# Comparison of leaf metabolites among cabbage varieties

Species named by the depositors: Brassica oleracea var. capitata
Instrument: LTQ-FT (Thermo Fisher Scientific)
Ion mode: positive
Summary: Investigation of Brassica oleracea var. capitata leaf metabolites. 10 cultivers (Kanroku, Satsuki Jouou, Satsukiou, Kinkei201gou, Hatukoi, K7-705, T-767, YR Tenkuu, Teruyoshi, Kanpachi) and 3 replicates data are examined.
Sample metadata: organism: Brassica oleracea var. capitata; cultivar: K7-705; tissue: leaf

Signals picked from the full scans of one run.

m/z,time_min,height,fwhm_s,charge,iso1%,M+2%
378.035,0.10,9.7e4,5,-,-,-
609.281,0.25,3.6e6,11,1,29,6
1101.701,0.25,4.8e5,11,1,65,18
376.039,0.25,2.3e5,9,1,15,91
309.004,0.25,1.9e5,11,-,-,-
267.951,0.25,1.3e5,11,-,-,-
625.277,0.25,1.2e5,13,1,27,-
265.954,0.25,1.2e5,13,-,-,-
236.184,0.25,9.5e4,9,-,-,-
380.033,0.25,6.6e4,9,-,-,-
308.001,0.27,1.5e6,13,1,1,87
810.417,0.27,1.3e6,11,2,85,-
818.415,0.27,1.3e5,13,2,64,-
267.951,0.27,8.4e4,7,-,-,-
235.179,0.27,6.2e4,25,-,-,-
540.612,0.35,8.2e4,22,3,75,-
609.238,0.63,6.8e4,10,-,-,-
308.002,0.65,2.8e5,9,-,-,-
235.180,0.69,4.3e5,15,-,-,-
810.900,0.69,2.0e5,15,1,12,-
540.612,0.69,1.8e5,9,3,61,-
378.035,0.69,1.3e5,12,-,-,-
267.951,0.69,1.3e5,13,-,-,-
307.994,0.69,1.2e5,13,-,-,-
1360.762,0.69,7.1e4,10,2,127,-
312.998,0.69,6.0e4,10,-,-,-
307.998,0.77,1.8e5,13,-,-,-
609.270,0.77,1.7e5,10,-,-,-
309.995,0.77,1.5e5,13,-,-,-
309.991,0.77,1.1e5,15,1,22,-
309.004,0.77,1.0e5,13,-,-,-
811.376,0.77,8.1e4,15,-,-,-
235.181,0.85,3.5e5,10,1,23,-
541.282,0.85,6.6e4,17,-,-,-
810.417,0.87,1.3e6,7,2,82,-
308.001,0.87,1.1e6,12,1,1,-
610.284,0.87,6.7e5,7,1,21,4
609.293,0.87,1.8e5,15,-,-,-
376.038,0.87,1.8e5,7,1,12,91
810.400,0.87,1.7e5,7,-,-,-
309.004,0.87,1.5e5,6,1,3,92
540.613,0.87,1.3e5,7,-,-,-
818.415,0.87,1.3e5,7,2,77,-
265.954,0.87,1.1e5,7,-,-,-
609.238,0.87,7.6e4,7,1,21,-
235.180,1.05,2.9e5,6,1,20,-
810.374,1.07,1.1e5,16,2,79,-
265.953,1.07,6.8e4,5,1,8,63
810.416,1.10,8.7e5,10,2,81,-
308.001,1.10,8.1e5,8,-,-,-
376.038,1.10,1.3e5,15,-,-,-
540.612,1.10,1.0e5,10,3,65,-
311.001,1.10,1.0e5,15,-,-,-
265.954,1.14,8.0e4,18,1,7,96
308.001,1.24,6.7e5,6,-,-,-
810.417,1.45,1.2e6,7,2,83,-
311.995,1.45,2.9e5,4,1,18,8
810.375,1.45,1.8e5,6,2,82,-
810.400,1.45,1.7e5,7,2,92,-
267.951,1.45,1.1e5,6,-,-,-
309.991,1.45,7.5e4,7,1,14,-
609.281,1.47,2.8e6,7,1,28,6
308.001,1.47,1.1e6,7,1,1,84
235.181,1.47,4.6e5,7,1,2,-
1101.701,1.47,3.9e5,7,1,65,22
376.038,1.47,1.7e5,6,-,-,-
309.004,1.47,1.7e5,7,1,3,97
378.036,1.47,1.5e5,11,1,14,32
540.613,1.47,1.2e5,4,-,-,-
818.416,1.47,1.2e5,7,2,76,-
265.954,1.47,1.1e5,6,-,-,-
625.277,1.47,9.6e4,7,1,28,-
236.184,1.47,7.6e4,15,-,-,-
235.183,1.47,6.0e4,6,1,17,-
609.257,1.59,3.2e5,7,1,28,-
810.399,1.59,2.5e5,7,1,40,-
810.373,1.59,2.2e5,7,2,80,-
307.998,1.59,1.9e5,7,-,-,-
309.995,1.59,1.6e5,7,-,-,-
307.994,1.59,1.3e5,7,1,14,91
540.612,1.59,1.1e5,7,-,-,-
267.951,1.59,1.1e5,10,-,-,-
609.281,1.82,2.4e6,9,1,28,6
810.417,1.82,1.2e6,7,2,84,-
308.001,1.82,1.0e6,7,1,14,80
235.180,1.82,4.0e5,9,1,3,-
1101.700,1.82,3.7e5,9,1,67,21
311.995,1.82,2.9e5,9,1,17,8
810.375,1.82,1.8e5,9,2,90,-
540.613,1.82,1.5e5,5,3,56,-
376.038,1.82,1.4e5,14,1,16,86
818.415,1.82,1.2e5,9,2,69,-
265.954,1.82,9.7e4,9,-,-,-
267.951,1.82,9.4e4,7,-,-,-
625.277,1.82,8.8e4,9,1,30,-
1118.724,1.82,6.4e4,12,-,-,-
810.400,1.85,2.1e5,9,2,85,-
307.998,1.85,1.5e5,9,1,8,77
311.001,1.85,1.3e5,9,1,8,36
235.179,1.85,8.9e4,9,1,14,-
267.951,1.85,8.6e4,12,-,-,-
308.001,2.05,1.7e6,12,1,14,82
235.180,2.05,5.7e5,10,1,17,-
307.997,2.05,2.4e5,18,-,-,-
378.035,2.05,2.2e5,7,1,13,32
309.991,2.05,1.4e5,18,1,13,-
235.179,2.05,1.2e5,7,-,-,-
609.281,2.07,4.3e6,16,1,29,6
810.417,2.07,1.9e6,16,2,85,-
1101.701,2.07,7.2e5,16,1,66,25
311.995,2.07,4.3e5,7,1,16,8
810.400,2.07,3.4e5,16,2,89,-
810.376,2.07,3.0e5,16,2,82,-
311.001,2.07,2.5e5,7,-,-,-
376.038,2.07,2.2e5,7,-,-,-
818.415,2.07,2.0e5,16,2,87,-
265.954,2.07,1.7e5,8,-,-,-
267.951,2.07,1.6e5,20,-,-,-
625.277,2.07,1.5e5,16,1,29,-
1217.560,2.07,1.1e5,19,1,69,-
1360.766,2.07,9.0e4,16,2,153,-
1118.726,2.07,8.9e4,19,1,94,30
235.183,2.07,7.9e4,9,1,10,-
641.272,2.07,7.3e4,14,1,27,-
235.181,2.10,5.3e5,16,1,18,-
540.613,2.10,2.4e5,14,3,82,-
308.005,2.10,1.6e5,5,1,12,-
236.184,2.10,1.1e5,16,-,-,-
376.039,2.12,2.0e5,5,1,16,94
265.954,2.14,8.6e4,7,-,-,-
378.036,2.30,1.2e5,19,-,-,-
1102.675,2.30,7.1e4,9,-,-,-
311.001,2.40,1.3e5,13,-,-,-
309.998,2.54,7.5e5,16,-,-,-
235.180,2.54,3.2e5,13,-,-,-
311.995,2.54,2.3e5,15,-,-,-
376.038,2.54,1.6e5,38,-,-,-
309.005,2.54,1.2e5,6,-,-,-
267.951,2.54,8.2e4,10,-,-,-
308.001,2.64,3.6e5,7,-,-,-
311.995,2.71,1.6e5,13,-,-,-
540.612,2.71,6.8e4,10,-,-,-
265.954,2.71,6.7e4,9,1,7,8
235.180,2.76,2.2e5,20,1,21,-
308.001,2.79,5.3e5,8,1,13,1
308.002,3.10,1.8e5,11,-,-,-
235.180,3.23,1.5e5,11,1,5,-
235.180,3.31,1.6e5,15,-,-,-
235.180,3.69,1.9e5,13,1,28,-
810.417,3.74,6.8e5,6,2,84,-
308.001,3.74,6.0e5,8,1,14,82
610.284,3.74,3.9e5,15,1,23,-
311.995,3.74,1.5e5,8,1,18,8
609.258,3.74,1.3e5,15,1,27,8
376.038,3.74,1.0e5,8,1,18,3
818.414,3.74,6.1e4,8,2,79,-
308.000,3.77,4.5e5,46,1,20,15
810.399,3.77,1.0e5,8,2,77,-
810.374,3.77,9.2e4,8,2,80,-
307.998,3.77,8.4e4,8,-,-,-
308.001,3.86,3.5e5,8,-,-,-
376.038,3.92,7.4e4,13,-,-,-
810.417,4.40,5.5e5,27,1,41,-
308.000,4.40,4.6e5,14,1,14,-
235.180,4.40,2.3e5,23,-,-,-
376.038,4.40,8.6e4,36,-,-,-
378.035,4.40,7.5e4,14,1,12,23
311.001,4.40,6.2e4,6,-,-,-
378.035,4.63,8.4e4,24,-,-,-
309.004,4.63,8.0e4,23,-,-,-
311.001,4.63,7.8e4,23,-,-,-
311.995,4.76,1.0e5,9,-,-,-
810.399,4.76,7.6e4,29,2,97,-
810.374,4.76,7.2e4,29,2,85,-
308.001,4.94,6.6e5,8,1,14,84
810.919,4.94,5.3e5,8,1,15,-
235.180,4.94,3.0e5,9,1,18,-
609.270,4.94,1.1e5,13,-,-,-
376.038,4.94,1.1e5,25,1,16,96
818.416,4.94,6.5e4,8,2,77,-
265.954,4.94,6.0e4,13,-,-,-
308.001,5.05,1.5e5,11,-,-,-
235.180,5.33,1.5e5,15,1,21,-
235.180,5.55,1.5e5,16,-,-,-
235.180,5.98,1.4e5,17,-,-,-
609.297,6.14,1.3e6,10,-,-,-
378.042,6.14,6.8e5,11,-,-,-
235.183,6.14,5.9e5,7,-,-,-
810.460,6.14,2.8e5,7,-,-,-
376.037,6.22,1.9e5,10,-,-,-
381.079,6.22,1.5e5,6,-,-,-
342.139,6.22,8.3e4,9,-,-,-
384.150,6.22,7.2e4,10,-,-,-
427.095,6.25,8.0e4,9,-,-,-
378.035,6.32,2.0e5,16,-,-,-
381.079,6.37,2.8e5,12,1,19,6
494.153,6.37,1.9e5,28,1,19,-
276.119,6.40,2.1e5,7,-,-,-
618.235,6.40,1.5e5,7,-,-,-
1044.382,6.40,1.4e5,14,-,-,-
